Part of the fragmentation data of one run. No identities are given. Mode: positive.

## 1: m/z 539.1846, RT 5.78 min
539.1863 : 100
347.1157 : 15
445.9868 : 13
105.0317 : 13
396.1849 : 13
217.1175 : 11
518.9550 : 10
362.8665 : 10
379.7967 : 10
196.1297 : 9
230.1666 : 9
537.3392 : 9
236.1693 : 8
482.3814 : 8

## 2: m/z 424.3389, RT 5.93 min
424.3435 : 100
405.1529 : 24
269.1848 : 19
406.1714 : 19
221.9862 : 18
407.1667 : 17
277.0803 : 17
159.1199 : 15
365.1368 : 15
387.1553 : 15
173.1002 : 13
308.9105 : 13
351.1155 : 13
189.1396 : 12

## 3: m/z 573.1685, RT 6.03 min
573.1703 : 100
395.6801 : 18
109.1008 : 16
571.3168 : 16
147.1085 : 15
249.0243 : 14
351.3682 : 14
121.0605 : 13
161.0924 : 13
227.1183 : 13
538.0063 : 13
233.0791 : 13
382.1196 : 12
513.1848 : 12

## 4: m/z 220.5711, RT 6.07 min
215.0246 : 100
105.0324 : 56
209.0623 : 40
197.0106 : 39
163.0757 : 31
160.9925 : 31
162.0930 : 28
161.0922 : 27
179.0034 : 22
218.0730 : 21
184.0014 : 20
210.0684 : 20
109.0991 : 16
178.9605 : 14

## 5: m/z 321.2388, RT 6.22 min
321.2399 : 100
304.1795 : 26
295.1064 : 21
285.0635 : 20
279.1787 : 18
249.1858 : 16
305.0171 : 14
263.1551 : 10

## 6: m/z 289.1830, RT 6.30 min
289.1852 : 100
203.1112 : 33
249.1070 : 26
113.0595 : 23
107.0680 : 17
115.0631 : 17
231.0918 : 17
192.0594 : 13
235.2091 : 13
272.1268 : 10
151.1288 : 10

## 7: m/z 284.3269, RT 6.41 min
284.3308 : 100
155.0586 : 18
269.1907 : 15
137.1107 : 14
135.1103 : 13
265.2516 : 12
265.1414 : 12
266.2645 : 12
223.2009 : 11
190.1319 : 8

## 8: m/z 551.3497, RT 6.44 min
473.3389 : 100
278.1917 : 92
169.1896 : 65
548.3113 : 63
205.0018 : 61
347.2191 : 61
332.1784 : 59
299.3046 : 57
325.2210 : 57
113.0574 : 55
518.7502 : 55
269.1748 : 53
287.1514 : 51
251.1192 : 49

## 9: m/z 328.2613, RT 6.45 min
328.2633 : 100
297.3374 : 22
129.0595 : 18
245.1903 : 18
163.1087 : 17
167.0182 : 17
290.9301 : 16
164.9042 : 15
287.1955 : 14
309.0435 : 14
96.9440 : 13
170.0690 : 13
283.0425 : 13
311.1617 : 13

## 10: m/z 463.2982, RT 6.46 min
463.3015 : 100
461.2823 : 16
390.2532 : 15
221.1384 : 14
407.8277 : 14
349.9933 : 13
101.0614 : 13
223.1003 : 12
184.8912 : 11
316.2905 : 11
447.2070 : 11
189.1287 : 11
444.1631 : 10
162.9561 : 10

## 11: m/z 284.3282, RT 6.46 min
284.3317 : 100
190.0692 : 22
173.0478 : 19
166.9847 : 18
204.0848 : 17
262.1799 : 17
177.1587 : 16
115.0716 : 12
205.0447 : 10
265.2523 : 10

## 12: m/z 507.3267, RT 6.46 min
507.3271 : 100
186.0927 : 27
318.1598 : 21
470.5099 : 19
293.0194 : 18
505.2742 : 17
505.3085 : 17
133.0859 : 16
259.1992 : 16
427.1794 : 16
261.1266 : 15
288.0466 : 15
480.3406 : 15
482.1712 : 14

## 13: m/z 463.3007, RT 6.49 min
463.3069 : 100
438.1901 : 32
362.2256 : 31
176.9945 : 30
328.2163 : 30
416.1954 : 28
452.1651 : 28
285.0162 : 25
461.7348 : 25
446.5463 : 25
435.2436 : 23
333.1814 : 22
143.1030 : 21
440.1732 : 21

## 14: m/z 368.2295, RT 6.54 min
207.0526 : 100
265.1551 : 97
307.1368 : 87
163.1139 : 82
174.0921 : 74
249.1021 : 74
284.9691 : 74
347.1753 : 74
289.1319 : 68
349.1593 : 66
276.8816 : 63
203.1102 : 61
278.1788 : 58
173.0452 : 53

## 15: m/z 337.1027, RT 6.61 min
337.0993 : 100
319.1273 : 38
151.1022 : 33
291.2092 : 33
317.8017 : 33
327.1965 : 32
335.2110 : 32
223.1007 : 30
329.1916 : 29
306.0894 : 28
238.9813 : 26
335.3482 : 25
207.1235 : 23
143.1079 : 22

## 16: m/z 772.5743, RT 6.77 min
772.5760 : 100
157.1234 : 27
215.1613 : 15
117.0907 : 14
81.0684 : 8
175.1318 : 7
123.1318 : 7
173.0952 : 7
477.2476 : 7
89.0583 : 7
348.9514 : 7
351.1535 : 7
99.0800 : 6
115.0716 : 6

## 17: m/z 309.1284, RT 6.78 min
300.1949 : 100
180.0761 : 96
139.0325 : 92
291.2194 : 92
258.8696 : 88
191.1364 : 81
215.0335 : 77
283.1469 : 77
169.1563 : 73
286.9058 : 73
218.8673 : 50

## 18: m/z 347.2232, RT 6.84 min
347.2284 : 100
203.1116 : 19
307.1465 : 16
249.1004 : 12
345.1551 : 12
338.8684 : 11
194.1098 : 11
289.1239 : 9
173.1314 : 8
280.1748 : 8
318.1935 : 8
232.1281 : 7
287.1411 : 7
342.8097 : 7

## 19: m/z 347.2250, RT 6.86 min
347.2253 : 100
203.1119 : 48
232.1316 : 20
289.1347 : 20
154.0759 : 15
174.0903 : 13
249.1099 : 12
307.1451 : 11
231.0896 : 10
191.0616 : 10
134.0940 : 10
113.0595 : 9
182.1071 : 9
305.0965 : 9

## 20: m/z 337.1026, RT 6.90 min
337.1040 : 100
227.0378 : 16
217.0439 : 14
200.0309 : 13
315.1897 : 13
335.2708 : 13
297.1757 : 11
235.0441 : 9
243.1797 : 9
318.1737 : 7
130.0114 : 3

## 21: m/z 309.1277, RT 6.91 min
309.1306 : 100
225.0261 : 11
253.0293 : 11
159.0195 : 10
268.0262 : 9

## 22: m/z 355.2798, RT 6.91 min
355.2798 : 100
159.0647 : 12
263.2455 : 12
325.8502 : 11
113.0787 : 10
223.0290 : 10
87.0976 : 9
201.1255 : 9
330.9133 : 9
353.2422 : 9
187.0094 : 8
335.3587 : 8
285.1540 : 8
209.0134 : 7

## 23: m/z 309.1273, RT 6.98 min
309.1290 : 100
266.1962 : 14
177.1715 : 12
270.8798 : 11
249.1503 : 10
287.8430 : 10
245.1304 : 8
285.0859 : 8
218.8987 : 7
307.2633 : 7

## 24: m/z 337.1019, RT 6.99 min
337.1017 : 100
284.8438 : 17
335.2342 : 16
312.8811 : 15
135.0825 : 14
277.1128 : 14
303.1788 : 14
294.9445 : 13
294.2062 : 11
259.8563 : 10

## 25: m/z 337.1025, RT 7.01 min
337.1044 : 100
324.1914 : 28
293.1320 : 28
174.9471 : 22
335.3441 : 16

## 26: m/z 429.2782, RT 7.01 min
429.2821 : 100
81.0289 : 12
81.0705 : 11
193.1402 : 11
396.7676 : 10
398.1970 : 10
157.1198 : 10
329.1947 : 10
158.9592 : 9
99.0766 : 9
115.0781 : 9
322.9806 : 9
349.2188 : 9
289.1360 : 9

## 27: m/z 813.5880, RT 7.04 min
157.1221 : 100
215.1636 : 51
233.1749 : 32
175.1314 : 32
291.2148 : 25
99.0789 : 17
158.1268 : 16
117.0901 : 15
813.5856 : 15
101.0942 : 13
349.2657 : 12
273.2062 : 12
331.2474 : 11
216.1627 : 10

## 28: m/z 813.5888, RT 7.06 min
157.1221 : 100
215.1646 : 44
175.1331 : 26
291.2155 : 20
233.1758 : 19
99.0807 : 14
117.0908 : 13
159.1358 : 12
115.0757 : 12
331.2442 : 11
349.2624 : 11
813.5957 : 11
273.2016 : 11
139.1119 : 10

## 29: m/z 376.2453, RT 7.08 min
376.2473 : 100
203.1097 : 21
249.0987 : 18
174.0914 : 17
231.0896 : 16
195.1261 : 12
145.0673 : 12
154.0730 : 11
194.1048 : 11
102.1007 : 11
245.1021 : 11
347.1700 : 10
289.1065 : 10
158.9636 : 10

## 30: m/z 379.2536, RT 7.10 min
379.2544 : 100
377.2538 : 41
376.7464 : 28
205.1093 : 15
377.7212 : 15
377.7493 : 14
235.0706 : 14
231.0878 : 12
356.1735 : 12
99.0886 : 12
328.8752 : 12
173.9520 : 11
232.2032 : 11
293.9426 : 10

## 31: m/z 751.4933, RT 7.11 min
751.4948 : 100
579.0438 : 12
523.2893 : 12
733.0031 : 11
748.5645 : 11
367.1982 : 10
567.4717 : 10
155.1128 : 9
675.4529 : 9
691.1898 : 9
605.5976 : 8
663.3858 : 8
736.2850 : 7
149.0592 : 7

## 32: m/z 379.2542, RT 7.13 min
379.2593 : 100
377.2486 : 33
173.1497 : 16
204.1015 : 16
348.9465 : 15
309.2461 : 14
203.1069 : 14
305.1552 : 14
290.7767 : 12
177.0895 : 11
209.0705 : 11
294.1586 : 11
358.1805 : 11
231.0885 : 10

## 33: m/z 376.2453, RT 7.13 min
376.2469 : 100
232.1352 : 17
203.1069 : 17
347.1745 : 13
271.1221 : 11
287.1274 : 10
253.1491 : 9
231.0898 : 9
205.0700 : 8
249.1284 : 8
347.2279 : 8
161.1306 : 8
348.1806 : 8
350.8165 : 8

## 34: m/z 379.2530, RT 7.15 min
379.2583 : 100
376.7636 : 33
377.2451 : 24
174.1577 : 21
97.1009 : 17
237.1066 : 17
334.8044 : 17
205.1074 : 17
219.0142 : 17
269.1717 : 17
247.1900 : 16
135.0990 : 15
173.1525 : 15
115.1122 : 15

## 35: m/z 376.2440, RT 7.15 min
376.2492 : 100
115.1101 : 29
260.1427 : 21
174.0900 : 19
231.0888 : 17
347.2230 : 15
317.8969 : 14
222.0989 : 14
232.0920 : 13
232.1314 : 12
267.1074 : 12
203.1101 : 12
287.1313 : 12
289.1359 : 12

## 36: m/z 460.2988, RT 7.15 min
460.3034 : 100
133.0858 : 47
267.0889 : 28
375.1920 : 26
197.2188 : 24
349.1740 : 22
360.1739 : 22
449.3052 : 22
177.1143 : 21
317.2226 : 19
353.2570 : 19
377.2162 : 18
437.0399 : 18
457.3458 : 18

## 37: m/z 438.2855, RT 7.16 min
438.2879 : 100
85.0982 : 21
435.8002 : 19
436.7694 : 19
375.1996 : 18
242.2615 : 17
393.1960 : 17
329.1837 : 17
340.2118 : 17
89.0624 : 16
399.2705 : 15
420.9907 : 15
222.8415 : 13
289.2104 : 13

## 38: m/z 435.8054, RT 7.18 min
89.0621 : 100
111.1201 : 93
413.2657 : 78
427.2885 : 78
319.3391 : 67
329.6960 : 65
295.1085 : 59
411.8378 : 59
431.8127 : 59
178.1163 : 54
434.2080 : 54
314.2739 : 52
421.2632 : 52
428.3065 : 52

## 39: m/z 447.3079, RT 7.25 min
157.1223 : 100
117.0913 : 94
99.0813 : 70
429.2852 : 62
175.1327 : 56
81.0312 : 39
100.0828 : 34
349.2634 : 32
264.1992 : 31
353.2309 : 28
118.0969 : 25
115.0610 : 24
271.1488 : 24
291.2189 : 24

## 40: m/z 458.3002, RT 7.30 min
458.3056 : 100
273.1855 : 17
252.1459 : 16
449.0700 : 15
215.1527 : 14
455.2905 : 13
456.6729 : 13
235.1629 : 12
288.1951 : 12
372.2427 : 12
440.8783 : 11
231.0947 : 11
430.7799 : 11
250.1072 : 10

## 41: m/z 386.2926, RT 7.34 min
117.0918 : 100
175.1302 : 88
115.1113 : 60
233.1712 : 34
173.1526 : 32
193.1370 : 17
291.2160 : 16
370.3621 : 15
115.0717 : 12
118.0981 : 12
108.0883 : 11
100.0846 : 11
237.1645 : 11
116.1105 : 10

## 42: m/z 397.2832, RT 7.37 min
173.1527 : 100
117.0917 : 82
115.1112 : 81
175.1318 : 75
81.0316 : 36
82.0381 : 28
234.1742 : 26
311.2216 : 26
387.2762 : 24
174.1551 : 24
135.0991 : 23
101.0943 : 22
231.1973 : 19
306.2318 : 18

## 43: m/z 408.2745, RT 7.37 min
408.2777 : 100
391.3386 : 18
195.1222 : 7
115.1103 : 6
405.7692 : 6
177.1124 : 6
215.1208 : 5
392.3480 : 4
285.2697 : 4
173.1550 : 4
203.1073 : 4
185.0944 : 4
101.0934 : 4
406.7731 : 4

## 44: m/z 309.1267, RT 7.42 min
309.1302 : 100
291.2084 : 14
149.1010 : 13
171.0779 : 12
252.2471 : 9
286.9185 : 8
289.9353 : 8
272.8828 : 8

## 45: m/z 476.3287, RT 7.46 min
157.1216 : 100
117.0891 : 86
175.1334 : 70
233.1734 : 53
81.0302 : 47
99.0803 : 40
215.1645 : 38
291.2207 : 28
206.1370 : 25
83.0849 : 24
371.2433 : 22
115.0738 : 22
429.2707 : 19
331.2578 : 17

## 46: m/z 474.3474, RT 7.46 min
157.1201 : 100
175.1314 : 79
117.0904 : 68
99.0797 : 61
115.0749 : 52
429.2836 : 41
215.1642 : 32
81.0301 : 32
291.2168 : 27
233.1759 : 24
158.1228 : 24
371.2335 : 23
101.0963 : 22
81.0703 : 19

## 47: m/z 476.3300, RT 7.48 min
157.1208 : 100
99.0802 : 66
233.1734 : 63
215.1615 : 58
175.1322 : 46
117.0915 : 43
158.1228 : 31
81.0309 : 27
295.1870 : 27
235.1568 : 22
291.2146 : 22
118.0925 : 20
350.2674 : 18
429.2805 : 17

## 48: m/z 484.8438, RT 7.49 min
157.1217 : 100
235.1568 : 45
371.2433 : 24
466.3005 : 23
100.0836 : 18
215.1583 : 17
115.0755 : 17
395.6687 : 16
264.1436 : 15
405.2170 : 15
255.1588 : 15
135.0988 : 14
372.1962 : 14
98.9522 : 14

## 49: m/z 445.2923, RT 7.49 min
445.2944 : 100
89.0561 : 30
117.0905 : 22
188.1054 : 18
429.2597 : 16
101.0972 : 15
434.3086 : 15
443.2892 : 14
239.1559 : 14
378.7874 : 14
219.0168 : 13
247.0394 : 13
211.2589 : 12
442.7741 : 12

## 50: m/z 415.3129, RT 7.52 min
117.0905 : 100
175.1321 : 56
233.1746 : 52
173.1525 : 50
115.1117 : 41
99.0850 : 25
176.1352 : 23
231.1935 : 23
309.2251 : 19
231.1581 : 18
87.0324 : 16
149.0353 : 16
349.2653 : 16
115.0737 : 15

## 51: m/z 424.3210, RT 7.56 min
117.0903 : 100
115.1113 : 72
173.1527 : 65
175.1318 : 54
233.1740 : 39
81.0306 : 22
231.1969 : 15
115.0749 : 12
176.1359 : 11
291.2164 : 11
174.1558 : 9
118.0952 : 8
349.2570 : 8
101.0956 : 8

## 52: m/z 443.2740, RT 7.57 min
443.2701 : 100
423.1896 : 54
173.1536 : 53
247.0476 : 39
188.9723 : 28
203.0899 : 27
174.1574 : 26
262.0763 : 26
174.0707 : 25
306.0849 : 25
347.1423 : 24
193.0138 : 24
421.2026 : 23
160.9714 : 22

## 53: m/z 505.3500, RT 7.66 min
157.1220 : 100
175.1320 : 60
117.0925 : 60
99.0799 : 47
158.1249 : 36
233.1760 : 36
101.0946 : 33
81.0311 : 33
115.0746 : 28
215.1641 : 24
116.0780 : 24
234.1766 : 20
295.1913 : 20
273.2066 : 17

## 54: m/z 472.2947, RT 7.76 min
472.2983 : 100
115.1112 : 60
365.1480 : 30
193.0146 : 29
249.0580 : 29
117.0883 : 29
261.1358 : 29
367.1372 : 29
209.0291 : 27
191.0264 : 26
189.0047 : 25
362.1554 : 25
173.1515 : 25
251.0564 : 23

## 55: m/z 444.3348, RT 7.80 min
117.0906 : 100
175.1322 : 74
115.1106 : 55
233.1737 : 38
173.1524 : 37
115.0756 : 12
291.2122 : 11
176.1334 : 10
118.0932 : 10
349.2585 : 8
99.0802 : 6
87.0418 : 5
350.2638 : 5
101.0950 : 4

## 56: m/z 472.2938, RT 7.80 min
472.2961 : 100
249.0579 : 57
470.7903 : 57
174.0708 : 43
262.1345 : 39
189.0061 : 38
173.1469 : 33
191.0205 : 33
125.0927 : 30
363.1352 : 30
115.1249 : 27
307.1078 : 27
209.0274 : 26
247.0480 : 25

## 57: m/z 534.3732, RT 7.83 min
157.1209 : 100
117.0898 : 53
175.1295 : 51
101.0938 : 48
99.0780 : 46
291.2160 : 38
176.1324 : 31
206.1403 : 31
115.0767 : 30
173.1155 : 29
233.1724 : 28
215.1659 : 28
235.1609 : 28
469.3102 : 28

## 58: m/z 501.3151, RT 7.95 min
501.3218 : 100
423.1915 : 30
115.1112 : 29
209.0317 : 25
209.0094 : 24
247.0459 : 24
173.1507 : 22
191.0238 : 21
189.0046 : 20
249.0691 : 19
251.0631 : 17
365.1449 : 17
174.1554 : 15
204.0283 : 14

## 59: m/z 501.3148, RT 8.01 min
501.3219 : 100
173.1522 : 84
249.0590 : 49
209.0345 : 30
307.1040 : 28
365.1578 : 28
247.0483 : 26
367.1461 : 22
115.1132 : 20
289.2384 : 20
262.1187 : 19
410.7569 : 19
207.0143 : 18
117.0903 : 18

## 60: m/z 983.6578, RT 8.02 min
983.6625 : 100
501.8288 : 18
501.3189 : 16
502.3137 : 11
159.0974 : 10
745.9551 : 10
425.1814 : 9
418.5062 : 9
494.8300 : 9
800.4249 : 8
941.1373 : 8
981.5793 : 8
266.8668 : 8
579.2623 : 8

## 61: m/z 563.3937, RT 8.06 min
157.1218 : 100
99.0807 : 46
117.0904 : 45
215.1647 : 24
115.0748 : 18
81.0315 : 18
175.1338 : 17
233.1730 : 15
371.2418 : 14
331.2468 : 11
487.3203 : 11
291.2161 : 10
429.2778 : 10
273.2057 : 9

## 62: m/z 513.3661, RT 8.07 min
173.1532 : 100
115.1111 : 86
175.1310 : 46
81.0309 : 39
369.2626 : 36
291.2125 : 32
117.0901 : 31
116.1143 : 30
231.1972 : 22
233.1765 : 22
174.1598 : 17
503.3633 : 17
115.0747 : 16
176.1362 : 15

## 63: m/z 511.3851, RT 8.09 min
117.0905 : 100
115.1113 : 93
173.1540 : 88
175.1321 : 41
231.1953 : 27
233.1733 : 24
81.0305 : 22
291.2170 : 17
214.1543 : 14
116.1161 : 13
101.0962 : 12
371.2394 : 12
99.0800 : 10
429.2827 : 10

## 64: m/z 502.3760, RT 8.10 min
117.0918 : 100
175.1317 : 70
115.1109 : 63
233.1743 : 48
173.1532 : 44
99.0789 : 24
101.0962 : 20
231.1965 : 14
119.0970 : 14
176.1427 : 14
118.0950 : 13
115.0808 : 13
159.1382 : 11
292.2223 : 11

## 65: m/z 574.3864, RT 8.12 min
574.3862 : 100
523.3605 : 56
515.8404 : 31
339.1746 : 28
523.8697 : 26
525.2913 : 26
99.0822 : 25
196.7836 : 24
329.2141 : 23
252.0966 : 22
157.1196 : 22
210.0173 : 22
359.7524 : 21
429.2294 : 21

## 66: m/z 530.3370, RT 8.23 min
530.3356 : 100
117.0904 : 67
173.1535 : 65
174.1556 : 64
289.0938 : 64
530.3425 : 59
118.0995 : 54
347.1351 : 54
365.1480 : 54
231.1925 : 51
309.0865 : 49
481.3289 : 42
329.2570 : 38
115.1096 : 36

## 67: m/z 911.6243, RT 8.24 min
909.6538 : 100
911.6334 : 28
203.0398 : 22
237.1042 : 22
444.9916 : 20
809.2066 : 18
854.0962 : 18
387.7837 : 17
245.0756 : 16
908.1138 : 16
398.1265 : 15
622.7175 : 15
407.3143 : 14
737.6313 : 14

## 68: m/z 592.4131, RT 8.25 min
117.0902 : 100
157.1206 : 92
99.0800 : 41
175.1331 : 35
233.1746 : 32
215.1633 : 27
273.2076 : 25
158.1239 : 21
406.3174 : 19
411.2761 : 19
291.2153 : 18
295.1919 : 16
429.2836 : 16
371.2397 : 16

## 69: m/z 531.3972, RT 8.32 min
117.0912 : 100
175.1329 : 66
115.1114 : 48
173.1541 : 40
233.1748 : 29
291.2174 : 12
115.0749 : 8
99.0800 : 7
176.1364 : 6
118.0937 : 6
231.1941 : 5
174.1569 : 5
101.0962 : 5
349.2601 : 5

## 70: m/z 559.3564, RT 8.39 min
117.0926 : 100
115.1113 : 96
175.1336 : 93
173.1533 : 91
249.0439 : 65
347.1355 : 44
191.0194 : 42
310.1022 : 42
116.1146 : 42
247.0444 : 40
189.0058 : 40
233.1784 : 36
349.2542 : 34
482.2392 : 34

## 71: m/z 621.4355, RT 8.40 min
157.1230 : 100
117.0901 : 44
99.0809 : 39
233.1747 : 37
553.3795 : 32
115.0739 : 24
331.2487 : 17
215.1655 : 17
206.1424 : 16
100.0849 : 16
159.1397 : 15
81.0311 : 14
371.2438 : 14
175.1320 : 14

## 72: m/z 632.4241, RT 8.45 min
632.4305 : 100
621.4474 : 9
235.1597 : 8
99.0795 : 8
157.1222 : 8
621.4126 : 7
573.8142 : 7
175.1390 : 6
352.8108 : 6
573.9048 : 5
621.9390 : 5
115.0756 : 5
81.0505 : 5
81.0667 : 5

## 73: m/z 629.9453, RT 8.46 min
457.7835 : 100
206.1492 : 89
447.2816 : 87
469.3171 : 80
97.0653 : 78
629.9498 : 78
613.7614 : 76
194.1456 : 73
215.1610 : 73
157.1250 : 71
175.1284 : 71
581.3808 : 71
581.6693 : 71
132.1017 : 69

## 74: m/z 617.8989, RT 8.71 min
173.1536 : 100
175.1358 : 78
115.1128 : 69
231.1983 : 57
233.1734 : 56
117.0896 : 50
247.0525 : 48
407.3177 : 48
209.0340 : 46
305.0888 : 46
307.1052 : 45
135.0971 : 44
363.1344 : 44
481.2275 : 44

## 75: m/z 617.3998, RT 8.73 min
173.1541 : 100
115.1109 : 90
617.4060 : 64
175.1330 : 55
117.0928 : 48
247.0435 : 41
191.0228 : 33
613.9383 : 32
233.1710 : 27
612.9705 : 26
249.0635 : 25
305.0904 : 25
349.2579 : 24
211.0233 : 24

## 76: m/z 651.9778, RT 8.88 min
173.1577 : 100
648.9413 : 85
176.1321 : 83
649.4251 : 83
648.4337 : 78
231.1945 : 74
232.1957 : 61
647.4124 : 55
115.0703 : 54
204.1620 : 52
646.3988 : 49
233.1772 : 48
234.1815 : 48
117.0866 : 43

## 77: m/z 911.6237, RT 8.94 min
909.6492 : 100
640.4378 : 44
858.6703 : 36
669.9830 : 33
641.4419 : 32
701.4153 : 31
759.9072 : 31
631.9246 : 29
832.8349 : 29
833.3408 : 28
640.9628 : 27
642.4610 : 27
657.4178 : 27
648.4465 : 26

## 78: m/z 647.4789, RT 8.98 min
117.0906 : 100
115.1113 : 96
175.1324 : 83
173.1532 : 72
233.1748 : 42
115.0758 : 18
231.1942 : 18
291.2159 : 13
349.2585 : 11
101.0954 : 11
118.0937 : 9
174.1563 : 9
116.1152 : 8
407.2994 : 8

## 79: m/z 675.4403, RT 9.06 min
671.9730 : 100
173.1520 : 72
175.1330 : 72
115.1109 : 52
671.4726 : 48
116.1171 : 46
675.4467 : 42
233.1763 : 40
307.1041 : 38
290.1668 : 35
307.2193 : 32
297.6848 : 31
247.0460 : 30
231.1923 : 28

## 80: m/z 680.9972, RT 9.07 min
681.0038 : 100
173.1519 : 96
677.9621 : 76
678.4577 : 74
175.1348 : 67
677.4640 : 65
174.1606 : 61
87.0439 : 43
678.9545 : 42
81.0348 : 40
231.1980 : 39
347.2777 : 39
330.7507 : 38
679.4874 : 38

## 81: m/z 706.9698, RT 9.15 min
173.1535 : 100
175.1341 : 74
706.9735 : 66
117.0915 : 65
115.1103 : 57
231.1955 : 49
174.1553 : 49
249.0452 : 41
101.0948 : 37
290.2368 : 34
291.2182 : 33
235.1912 : 33
349.2726 : 32
704.9584 : 31

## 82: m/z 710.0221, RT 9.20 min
173.1528 : 100
706.9886 : 96
708.4631 : 74
331.2108 : 66
174.1606 : 64
231.2012 : 62
278.2522 : 62
207.0145 : 58
423.1722 : 58
677.5186 : 58
227.1224 : 54
489.2865 : 50
561.3907 : 50
706.4186 : 50

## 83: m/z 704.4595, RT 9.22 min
700.4952 : 100
704.4564 : 59
115.1108 : 58
173.1523 : 53
701.0021 : 44
701.5043 : 40
291.0845 : 35
699.9852 : 33
117.0904 : 31
292.2295 : 23
700.0390 : 23
249.2015 : 22
265.0548 : 21
680.4713 : 21

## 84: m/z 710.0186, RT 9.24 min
173.1532 : 100
706.4695 : 59
233.1725 : 57
115.1114 : 49
706.9809 : 49
707.9760 : 47
707.4866 : 43
387.2773 : 37
708.4659 : 30
243.1772 : 26
432.7630 : 24
347.2792 : 23
702.2643 : 22
543.3945 : 21

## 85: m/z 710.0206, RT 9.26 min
706.9778 : 100
710.0300 : 76
706.4789 : 75
173.1531 : 75
707.4808 : 58
707.5419 : 54
708.0526 : 43
115.1104 : 43
233.1725 : 36
707.9777 : 36
117.0911 : 25
231.1988 : 25
704.4692 : 19
291.2069 : 17

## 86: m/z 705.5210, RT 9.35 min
117.0905 : 100
173.1535 : 96
175.1333 : 63
115.1112 : 57
233.1743 : 48
291.2168 : 19
231.1951 : 18
174.1560 : 14
349.2607 : 12
115.0752 : 11
234.1764 : 10
118.0936 : 10
176.1352 : 9
101.0950 : 9

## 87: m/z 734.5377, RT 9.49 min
173.1521 : 100
117.0916 : 100
175.1317 : 56
115.1132 : 52
233.1738 : 52
174.1554 : 50
231.1938 : 45
115.0757 : 32
291.2177 : 24
292.2237 : 22
349.2587 : 22
159.1409 : 19
465.3388 : 19
367.2744 : 18

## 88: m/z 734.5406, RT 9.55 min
117.0912 : 100
173.1527 : 91
175.1322 : 87
115.1109 : 87
233.1746 : 68
231.1964 : 39
291.2194 : 25
116.1128 : 24
101.0938 : 20
115.0752 : 20
234.1782 : 20
349.2627 : 19
173.1155 : 19
174.1573 : 15

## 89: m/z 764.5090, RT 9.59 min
764.5148 : 100
173.1546 : 53
762.5456 : 30
115.1080 : 29
231.1957 : 23
97.0088 : 15
117.0929 : 15
481.3733 : 15
762.9698 : 14
350.2617 : 13
525.3988 : 13
115.0717 : 12
280.1786 : 12
762.0364 : 12

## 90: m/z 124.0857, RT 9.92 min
124.0845 : 100
118.1186 : 16

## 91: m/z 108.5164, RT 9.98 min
98.0154 : 100
79.0196 : 59
84.9438 : 57
88.0068 : 49
100.0945 : 49
106.0134 : 46
100.0038 : 44
91.0062 : 41
87.0064 : 40
91.9490 : 38
78.9966 : 37
98.0312 : 31
98.9591 : 29
96.9340 : 28

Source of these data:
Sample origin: Homo sapiens
Acquired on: maXis
Method: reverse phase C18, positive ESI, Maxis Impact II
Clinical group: healthy
Time: Week 5
Material: skin swab, armpit
Study: Lululemon clothes study
Tags: clothes, beauty
Repository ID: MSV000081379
